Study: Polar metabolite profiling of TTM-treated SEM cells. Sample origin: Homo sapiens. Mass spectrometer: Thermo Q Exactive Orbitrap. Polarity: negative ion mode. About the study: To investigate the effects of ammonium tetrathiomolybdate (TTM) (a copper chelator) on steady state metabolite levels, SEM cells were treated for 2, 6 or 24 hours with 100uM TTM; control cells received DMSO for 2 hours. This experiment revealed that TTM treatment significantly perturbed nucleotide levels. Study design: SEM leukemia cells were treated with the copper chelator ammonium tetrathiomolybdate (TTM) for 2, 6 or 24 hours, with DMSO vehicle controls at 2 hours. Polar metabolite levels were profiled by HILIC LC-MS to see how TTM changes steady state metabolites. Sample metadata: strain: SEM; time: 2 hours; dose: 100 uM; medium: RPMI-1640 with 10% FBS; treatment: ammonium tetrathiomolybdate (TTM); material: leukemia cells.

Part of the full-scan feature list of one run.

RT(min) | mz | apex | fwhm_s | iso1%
2.30 | 143.979 | 4.4e5 | 14 | -
2.30 | 127.985 | 4.1e5 | 13 | -
2.30 | 155.071 | 3.7e5 | 20 | -
2.30 | 167.048 | 3.1e5 | 10 | -
2.30 | 526.164 | 2.2e5 | 14 | -
2.32 | 246.034 | 5.3e5 | 22 | -
2.32 | 178.983 | 4.2e5 | 16 | -
2.32 | 482.348 | 2.3e5 | 65 | -
2.33 | 140.035 | 5.6e5 | 15 | -
2.33 | 334.050 | 4.1e5 | 19 | -
2.35 | 379.031 | 3.7e5 | 8 | -
2.35 | 178.998 | 3.1e5 | 15 | -
2.35 | 71.889 | 2.1e5 | 25 | -
2.37 | 116.907 | 8.9e5 | 17 | -
2.37 | 129.055 | 7.8e5 | 67 | -
2.37 | 183.102 | 5.8e5 | 27 | -
2.37 | 225.076 | 4.6e5 | 22 | -
2.37 | 71.890 | 3.9e5 | 22 | -
2.37 | 162.894 | 3.6e5 | 10 | -
2.37 | 668.967 | 2.2e5 | 15 | -
2.39 | 137.940 | 5.2e5 | 196 | -
2.39 | 178.999 | 4.9e5 | 41 | -
2.39 | 172.025 | 4.4e5 | 10 | -
2.39 | 120.901 | 3.1e5 | 15 | -
2.39 | 320.034 | 2.7e5 | 20 | -
2.39 | 350.984 | 2.2e5 | 16 | -
2.39 | 197.082 | 2.0e5 | 62 | -
2.41 | 118.904 | 8.5e5 | 13 | -
2.41 | 160.897 | 3.5e5 | 17 | -
2.41 | 149.993 | 3.3e5 | 45 | -
2.41 | 306.966 | 2.1e5 | 21 | -
2.45 | 138.019 | 3.3e6 | 21 | -
2.45 | 169.014 | 9.3e5 | 49 | -
2.45 | 329.051 | 6.7e5 | 60 | -
2.45 | 178.983 | 6.4e5 | 10 | -
2.45 | 242.067 | 4.4e5 | 24 | -
2.47 | 454.317 | 1.1e6 | 56 | 28
2.47 | 396.947 | 1.1e6 | 42 | -
2.47 | 131.071 | 8.0e5 | 22 | -
2.47 | 490.881 | 7.5e5 | 52 | -
2.47 | 369.046 | 3.2e5 | 17 | -
2.47 | 192.998 | 2.0e5 | 15 | -
2.49 | 149.035 | 2.8e5 | 45 | -
2.49 | 429.022 | 2.6e5 | 16 | -
2.53 | 91.022 | 1.6e6 | 30 | -
2.53 | 129.019 | 1.2e6 | 12 | -
2.53 | 192.066 | 6.7e5 | 32 | -
2.53 | 178.984 | 6.5e5 | 34 | -
2.53 | 208.025 | 4.2e5 | 72 | -
2.53 | 184.025 | 2.2e5 | 14 | -
2.55 | 261.936 | 1.1e6 | 13 | -
2.57 | 172.991 | 2.5e5 | 16 | -
2.57 | 173.018 | 2.2e5 | 41 | -
2.57 | 123.010 | 2.1e5 | 38 | -
2.59 | 240.051 | 1.5e6 | 51 | -
2.59 | 224.977 | 1.1e6 | 59 | 13
2.59 | 215.019 | 9.3e5 | 19 | -
2.59 | 126.011 | 8.7e5 | 12 | -
2.59 | 186.040 | 6.7e5 | 13 | -
2.59 | 198.954 | 3.6e5 | 84 | -
2.59 | 148.023 | 3.1e5 | 60 | -
2.59 | 148.988 | 3.0e5 | 19 | -
2.59 | 348.977 | 2.5e5 | 20 | -
2.59 | 187.061 | 2.1e5 | 16 | -
2.60 | 364.060 | 9.7e5 | 19 | 19
2.60 | 284.023 | 4.4e5 | 17 | -
2.60 | 148.999 | 3.0e5 | 49 | -
2.60 | 174.997 | 2.5e5 | 57 | -
2.60 | 431.082 | 2.0e5 | 9 | -
2.62 | 307.959 | 2.5e5 | 50 | -
2.64 | 213.076 | 2.2e5 | 62 | -
2.66 | 209.009 | 3.3e6 | 14 | 11
2.66 | 147.056 | 2.1e6 | 13 | 10
2.66 | 407.001 | 1.2e6 | 17 | -
2.66 | 239.019 | 9.8e5 | 22 | -
2.66 | 245.066 | 8.6e5 | 19 | -
2.68 | 322.907 | 6.0e5 | 57 | -
2.68 | 207.029 | 6.0e5 | 15 | -
2.68 | 219.041 | 5.9e5 | 14 | -
2.68 | 201.040 | 4.7e5 | 43 | -
2.68 | 225.003 | 3.6e5 | 12 | -
2.70 | 223.024 | 7.6e5 | 32 | -
2.70 | 180.030 | 5.4e5 | 53 | -
2.70 | 449.969 | 3.6e5 | 45 | -
2.70 | 148.988 | 3.3e5 | 27 | -
2.70 | 276.044 | 2.1e5 | 15 | -
2.70 | 357.046 | 2.0e5 | 14 | -
2.72 | 241.035 | 1.7e6 | 17 | 15
2.72 | 121.040 | 1.1e6 | 30 | -
2.72 | 297.025 | 6.1e5 | 17 | -
2.72 | 190.054 | 4.2e5 | 9 | -
2.72 | 165.996 | 4.1e5 | 61 | -
2.72 | 327.035 | 3.7e5 | 28 | -
2.72 | 150.056 | 3.6e5 | 20 | -
2.72 | 143.071 | 3.2e5 | 49 | -
2.72 | 133.994 | 2.9e5 | 53 | -
2.72 | 742.953 | 2.4e5 | 17 | -
2.74 | 122.007 | 3.7e6 | 74 | -
2.74 | 161.989 | 2.5e6 | 77 | -
2.74 | 194.045 | 1.9e6 | 13 | -
